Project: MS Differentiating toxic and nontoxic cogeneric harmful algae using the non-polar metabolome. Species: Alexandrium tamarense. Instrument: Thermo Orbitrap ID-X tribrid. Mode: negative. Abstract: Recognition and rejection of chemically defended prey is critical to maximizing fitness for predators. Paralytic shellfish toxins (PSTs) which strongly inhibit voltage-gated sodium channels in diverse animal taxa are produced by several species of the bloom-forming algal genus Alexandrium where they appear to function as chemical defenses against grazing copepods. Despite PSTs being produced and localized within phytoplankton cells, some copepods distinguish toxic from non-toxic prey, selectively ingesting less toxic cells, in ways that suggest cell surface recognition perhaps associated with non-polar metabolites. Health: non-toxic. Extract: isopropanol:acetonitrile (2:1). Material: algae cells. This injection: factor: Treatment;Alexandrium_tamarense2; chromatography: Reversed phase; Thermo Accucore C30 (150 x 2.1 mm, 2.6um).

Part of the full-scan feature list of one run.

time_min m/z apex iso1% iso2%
4.52 862.597 1.3e5 - -
4.52 1254.968 1.3e5 102 -
4.53 1269.950 5.6e5 - -
4.53 293.176 4.6e5 28 -
4.53 1027.566 3.3e5 65 -
4.53 1271.957 2.5e5 46 -
4.53 815.514 1.8e5 51 -
4.53 425.364 1.7e5 - -
4.53 829.562 1.2e5 - -
4.53 551.506 1.2e5 - -
4.53 940.613 4.1e5 68 28
4.53 1385.071 3.5e5 94 40
4.53 717.579 2.9e5 - -
4.53 674.467 2.8e5 - -
4.53 1485.102 2.5e5 104 44
4.53 735.651 1.9e5 - -
4.53 1243.934 1.8e5 94 -
4.53 762.566 1.6e5 - -
4.53 880.580 1.5e5 60 -
4.53 679.433 1.5e5 - -
4.53 709.505 1.5e5 - -
4.53 1500.193 1.5e5 57 -
4.53 1600.223 1.4e5 96 -
4.53 1033.720 1.4e5 51 -
4.53 1271.928 1.4e5 - -
4.53 785.534 1.3e5 - -
4.53 998.522 1.3e5 - -
4.54 1297.942 3.4e5 101 48
4.54 841.657 2.1e5 63 -
4.55 1270.953 5.8e5 - -
4.55 840.582 5.3e5 48 19
4.55 1099.273 2.2e5 95 85
4.55 495.479 1.7e5 33 -
4.55 1323.941 1.7e5 75 55
4.55 639.484 1.6e5 32 -
4.55 682.526 1.3e5 - -
4.56 953.652 4.7e5 65 21
4.56 793.514 3.3e5 - -
4.56 765.483 3.1e5 - -
4.56 703.515 1.5e5 53 -
4.57 1272.930 1.2e5 - -
4.58 555.441 5.2e5 47 -
4.58 681.542 3.9e5 42 -
4.58 1501.139 1.7e5 104 48
4.58 625.483 1.4e5 - -
4.59 576.499 4.7e5 31 -
4.59 566.478 3.4e5 49 -
4.59 788.545 2.7e5 59 51
4.60 763.514 7.9e5 36 31
4.60 780.599 5.7e5 63 12
4.60 965.492 2.6e5 55 -
4.60 549.490 2.0e5 38 -
4.60 1502.087 1.8e5 82 52
4.61 774.573 3.3e5 51 -
4.61 683.489 1.8e5 64 -
4.61 818.555 1.6e5 46 -
4.61 728.547 1.2e5 - -
4.62 887.520 4.1e5 49 -
4.62 690.493 3.8e5 39 -
4.62 612.476 3.1e5 45 37
4.62 769.468 1.8e5 40 -
4.62 879.578 1.5e5 - -
4.62 909.517 1.3e5 70 -
4.63 742.563 5.3e5 64 19
4.63 798.610 4.7e5 51 -
4.63 783.520 3.6e5 56 -
4.63 759.331 3.6e5 33 23
4.63 844.571 3.3e5 60 -
4.63 736.483 3.2e5 34 -
4.63 830.564 2.1e5 58 -
4.63 1132.627 1.9e5 69 -
4.63 726.500 1.7e5 - -
4.63 842.555 1.5e5 - -
4.63 829.578 1.2e5 63 102
4.64 727.496 5.9e5 43 14
4.64 707.558 5.9e5 59 -
4.65 824.553 6.6e5 59 14
4.65 703.496 6.0e5 54 11
4.65 901.567 2.8e5 46 -
4.65 665.609 1.9e5 50 -
4.65 827.528 1.8e5 53 -
4.65 759.521 7.2e5 59 -
4.65 873.498 2.8e5 61 -
4.65 567.510 2.2e5 33 -
4.66 802.531 3.5e5 - -
4.66 749.492 2.5e5 52 -
4.66 734.519 1.9e5 53 -
4.66 702.500 1.5e5 - -
4.66 604.518 1.3e5 - -
4.66 943.652 1.3e5 76 -
4.67 644.493 6.7e5 35 -
4.67 702.508 4.5e5 46 -
4.67 780.509 3.7e5 47 -
4.67 1135.350 1.5e5 - -
4.69 751.693 2.8e5 53 -
4.69 843.672 2.0e5 - -
4.69 745.537 1.9e5 46 -
4.69 308.998 1.5e5 - -
4.69 1158.965 1.3e5 - -
4.69 1311.081 1.2e5 97 -
4.70 674.517 6.7e5 53 17
4.70 677.515 3.8e5 49 -
4.70 1214.025 3.3e5 98 35
4.70 760.504 3.0e5 53 -
4.70 849.573 1.7e5 - -
4.70 673.521 1.7e5 - -
4.70 703.527 1.6e5 40 -
4.70 1110.965 1.6e5 - -
4.70 689.584 1.5e5 - -
4.70 743.532 1.4e5 - -
4.70 784.496 1.4e5 53 -
4.70 628.512 1.3e5 - -
4.71 733.574 5.7e5 41 -
4.71 669.436 4.2e5 50 -
4.71 566.478 3.6e5 - -
4.71 1242.016 1.8e5 76 -
4.71 806.524 1.6e5 - -
4.72 1097.880 5.3e5 59 28
4.72 704.547 3.5e5 44 -
4.72 1074.621 3.0e5 100 40
4.72 173.435 1.9e5 - -
4.72 1123.879 1.7e5 111 -
4.72 1096.883 1.5e5 - -
4.72 1168.953 1.4e5 90 -
4.72 682.518 1.3e5 69 -
4.73 951.513 3.0e5 67 -
4.73 937.611 2.7e5 49 -
4.73 1365.058 1.6e5 107 -
4.73 507.443 1.4e5 - -
4.73 656.506 1.3e5 - -
4.74 646.472 3.3e5 37 -
4.74 754.563 2.8e5 45 -
4.74 600.390 1.4e5 - -
4.74 959.913 1.3e5 83 -
4.75 789.554 1.8e5 - -
4.76 823.482 2.8e5 66 -
4.76 829.521 2.4e5 - -
4.77 565.456 3.0e5 47 -
4.77 1249.942 2.2e5 86 -
4.77 1173.911 1.5e5 - -
4.77 1326.976 1.5e5 - -
4.77 842.660 1.4e5 - -
4.77 523.474 1.4e5 - -
4.77 867.545 3.8e5 53 19
4.77 514.460 2.7e5 20 -
4.77 829.578 2.3e5 44 -
4.77 1085.945 2.2e5 69 -
4.77 649.614 2.2e5 - -
4.77 1007.612 1.6e5 62 -
4.77 1374.012 1.3e5 73 -
4.77 563.504 1.3e5 - -
4.77 1007.913 1.3e5 - -
4.78 752.516 6.6e5 - -
4.78 633.473 3.9e5 44 -
4.78 917.544 3.3e5 79 -
4.78 627.465 2.6e5 39 -
4.78 789.529 2.4e5 43 37
4.78 726.495 1.4e5 - -
4.78 640.471 1.3e5 - -
4.79 699.476 6.6e5 53 33
4.79 855.537 4.4e5 54 -
4.79 654.531 4.3e5 43 -
4.79 745.468 3.3e5 48 -
4.79 963.626 2.6e5 74 27
4.79 841.656 1.9e5 - -
4.79 754.464 1.6e5 - -
4.80 567.510 4.4e5 40 -
4.80 844.594 4.4e5 71 -
4.80 684.524 3.4e5 43 -
4.80 686.477 3.0e5 - -
4.80 853.620 2.6e5 56 -
4.80 1325.974 2.0e5 - -
4.80 1124.660 2.0e5 80 -
4.80 821.500 1.4e5 47 -
4.80 923.525 1.3e5 - -
4.80 583.038 1.3e5 - -
4.81 975.956 4.8e5 63 26
4.81 856.579 1.7e5 58 -
4.81 769.547 1.7e5 54 -
4.82 979.667 3.5e5 67 -
4.82 843.527 2.3e5 47 -
4.82 830.592 1.7e5 62 -
4.82 493.464 1.5e5 - -
4.83 844.571 2.9e5 66 -
4.83 842.555 2.6e5 46 -
4.83 661.614 2.5e5 52 -
4.83 820.317 1.8e5 - -
4.83 1351.990 1.8e5 39 -
4.83 1001.971 1.5e5 - -
4.84 621.582 7.2e5 42 13
4.84 581.457 4.5e5 42 -
4.84 248.961 2.8e5 - -
4.84 555.441 2.7e5 - -
4.84 637.461 2.5e5 56 -
4.84 649.460 2.4e5 39 30
4.84 663.630 2.0e5 45 -
4.84 1275.959 2.0e5 106 35
4.84 779.547 1.9e5 65 -
4.84 549.490 1.5e5 43 -
4.84 705.640 1.5e5 - -
4.85 791.652 5.0e5 52 25
4.85 771.484 4.7e5 42 -
4.85 689.500 4.2e5 44 -
4.85 1301.974 2.2e5 104 -
4.86 677.515 5.3e5 50 -
4.86 825.565 4.1e5 49 27
4.86 513.457 1.7e5 - -
4.86 895.646 1.2e5 - -
4.86 873.629 1.2e5 - -
4.87 845.688 2.5e5 58 -
4.87 773.467 1.9e5 48 -
4.88 785.536 3.5e5 51 -
4.88 971.570 1.6e5 42 -
4.88 212.911 1.5e5 - -
4.88 949.572 1.5e5 72 -
4.89 829.544 3.6e5 54 -
4.89 775.508 2.0e5 67 26
4.89 899.514 1.3e5 75 -
4.90 1013.550 2.6e5 75 25
4.91 750.529 4.6e5 37 12
4.91 967.508 1.4e5 - -
4.92 606.510 2.3e5 50 -
4.92 192.989 1.2e5 - -
4.93 810.276 6.5e5 38 7
4.93 159.975 4.1e5 - -
4.93 156.981 1.8e5 - -
4.94 624.521 4.3e5 46 -
4.94 991.631 1.7e5 75 35
4.94 960.679 1.4e5 70 -
4.94 844.532 1.3e5 51 -
4.94 614.492 1.2e5 56 -
4.95 1107.703 1.9e5 64 -
4.95 721.468 1.5e5 52 -
4.96 652.484 6.4e5 23 -
4.96 627.465 2.4e5 48 -
4.96 1201.943 2.2e5 67 32
4.96 829.522 1.6e5 44 -
4.96 1285.763 1.5e5 88 39
4.96 609.473 1.4e5 - -
4.97 983.539 1.7e5 53 -
4.97 666.531 1.7e5 43 -
4.98 699.476 3.8e5 48 36
4.98 673.460 1.8e5 46 -
4.98 830.637 1.7e5 46 -
4.98 870.548 1.5e5 - -
4.98 692.547 1.4e5 60 -
4.98 170.833 1.2e5 - -
4.99 855.537 6.9e5 49 14
4.99 703.563 1.6e5 52 -
4.99 654.531 1.5e5 - -
5.00 823.483 2.2e5 76 -
5.01 709.505 3.9e5 39 -
5.01 923.525 2.4e5 45 -
5.01 683.489 2.0e5 - -
5.01 987.534 2.2e5 64 -
5.01 799.558 1.3e5 46 -
5.02 752.516 3.2e5 - -
5.02 622.586 2.1e5 - -
5.02 629.499 1.5e5 53 -
5.03 955.667 4.2e5 74 24
5.04 726.500 2.4e5 - -
5.04 649.614 1.8e5 - -
5.04 1149.366 1.2e5 - -
5.05 814.561 2.7e5 42 -
5.05 999.535 2.5e5 85 27
5.05 674.536 1.7e5 51 -
5.05 879.636 1.5e5 - -
5.05 679.624 1.4e5 - -
5.05 1025.550 1.4e5 80 -
5.05 663.630 1.2e5 50 -
5.06 739.515 2.4e5 57 -
5.06 773.467 2.2e5 - -
5.06 563.504 1.7e5 38 -
5.06 523.474 1.5e5 - -
5.06 1325.974 1.2e5 116 -
5.06 685.469 1.2e5 - -
5.07 659.489 7.9e5 - -
5.07 706.563 3.5e5 61 -
5.07 681.531 1.7e5 50 -
5.07 988.710 1.6e5 61 -
5.07 1013.550 1.6e5 84 -
5.07 645.486 1.5e5 33 -
5.07 661.614 1.5e5 - -
5.08 621.582 4.3e5 - -
5.08 716.524 3.2e5 62 -
5.08 1300.978 1.3e5 - -
5.08 1273.981 1.3e5 105 -
5.09 771.484 7.2e5 40 14
5.09 1301.974 4.7e5 95 36
5.09 677.584 3.4e5 50 30
5.09 635.598 2.6e5 53 -
5.09 605.587 2.1e5 46 -
5.09 818.592 1.8e5 61 -
5.09 993.647 1.6e5 70 -
5.09 770.487 1.6e5 - -
5.10 1005.683 7.9e5 72 24
5.10 248.961 3.6e5 - -
5.10 698.540 2.0e5 34 -
5.10 355.019 1.9e5 - -
5.10 291.008 1.8e5 - -
5.11 801.565 4.8e5 42 -
5.11 703.599 2.7e5 47 -
5.11 1173.292 2.1e5 103 84
5.11 1186.815 1.6e5 74 -
5.11 981.524 1.6e5 86 -
5.11 662.536 1.4e5 - -
5.12 639.484 3.6e5 49 -
5.12 685.505 1.9e5 - -
5.12 675.476 1.2e5 67 -
5.13 728.516 3.4e5 - -
5.13 789.625 2.7e5 73 -
5.13 844.608 2.3e5 66 -
5.13 797.499 2.2e5 62 -
5.13 799.483 1.4e5 65 -
5.13 204.989 1.4e5 - -
5.13 593.082 1.3e5 - -
5.14 779.652 5.3e5 51 13
5.14 341.004 1.7e5 - -
5.15 299.099 4.7e5 - -
5.16 728.475 1.7e5 53 -
5.16 341.145 1.3e5 - -
5.17 774.465 3.1e5 45 -
5.17 855.559 2.4e5 70 -
5.17 650.458 1.4e5 - -
5.18 811.552 2.4e5 50 -
5.18 1067.627 1.9e5 54 30
5.18 1080.698 1.8e5 64 -
5.18 721.468 1.7e5 39 -
5.19 653.480 7.3e5 40 -
5.19 1227.670 4.9e5 90 26
5.19 805.668 4.4e5 58 23
5.19 345.104 2.2e5 - -
5.19 652.484 2.1e5 - -
5.19 686.503 2.1e5 - -
5.19 719.656 1.8e5 50 -
5.19 613.331 1.4e5 69 -
5.19 710.519 1.2e5 56 -
5.19 695.452 1.2e5 - -
5.20 627.465 5.7e5 37 -
5.21 785.566 7.4e5 43 13
5.21 753.555 1.7e5 44 -
5.21 626.467 1.2e5 - -
5.22 695.503 6.0e5 39 -
5.22 649.513 5.2e5 33 -
5.22 584.525 4.1e5 36 -
5.22 749.534 2.7e5 41 -
5.22 853.554 2.5e5 58 -
5.22 511.486 1.3e5 - -
5.23 800.553 2.2e5 - -
5.23 731.594 1.3e5 54 -
5.24 665.500 6.8e5 37 8
5.24 1066.655 6.1e5 69 32
5.24 571.497 4.5e5 33 40
5.24 1252.977 2.0e5 - -
5.24 598.516 1.6e5 37 -
5.24 845.630 1.4e5 53 -
5.24 689.409 1.2e5 - -
5.24 537.490 1.2e5 - -
5.24 727.494 1.2e5 - -
5.25 1253.974 8.0e5 81 40
5.25 1279.972 4.2e5 106 55
5.25 1225.981 2.2e5 71 -
5.25 662.537 1.6e5 - -
5.25 638.536 1.4e5 - -
5.25 781.563 1.3e5 - -
5.25 829.588 1.3e5 - -
5.25 855.636 3.2e5 81 -
5.25 625.460 2.8e5 - -
5.25 667.515 1.7e5 - -
5.25 580.494 1.3e5 - -
5.26 736.535 6.0e5 52 10
5.26 983.540 2.4e5 91 -
5.26 255.233 1.8e5 - -
5.26 1626.110 1.7e5 92 76
5.26 858.548 1.7e5 - -
5.27 1490.058 6.4e5 106 65
5.27 658.518 4.0e5 59 29
5.27 622.541 2.0e5 51 -
5.27 970.523 2.0e5 - -
5.27 706.563 2.0e5 - -
5.27 764.581 1.5e5 62 -
5.27 276.992 1.4e5 - -
5.27 749.467 1.3e5 - -
5.28 1577.079 7.5e5 125 74
5.28 746.487 3.0e5 - -
5.29 1023.521 6.3e5 34 15
5.29 1699.091 2.7e5 111 83
5.29 1836.060 2.2e5 166 -
5.29 997.519 1.5e5 86 -
5.29 1566.968 1.2e5 - -
5.30 943.501 7.6e5 89 44
5.30 173.435 2.4e5 - -
5.30 1542.024 2.3e5 95 -
5.30 628.552 2.0e5 - -
5.30 1132.825 2.0e5 78 -
5.30 793.474 1.5e5 - -
5.30 907.509 1.3e5 65 -
5.31 1089.504 2.4e5 55 -
5.31 971.521 1.5e5 - -
5.31 1041.509 1.3e5 - -
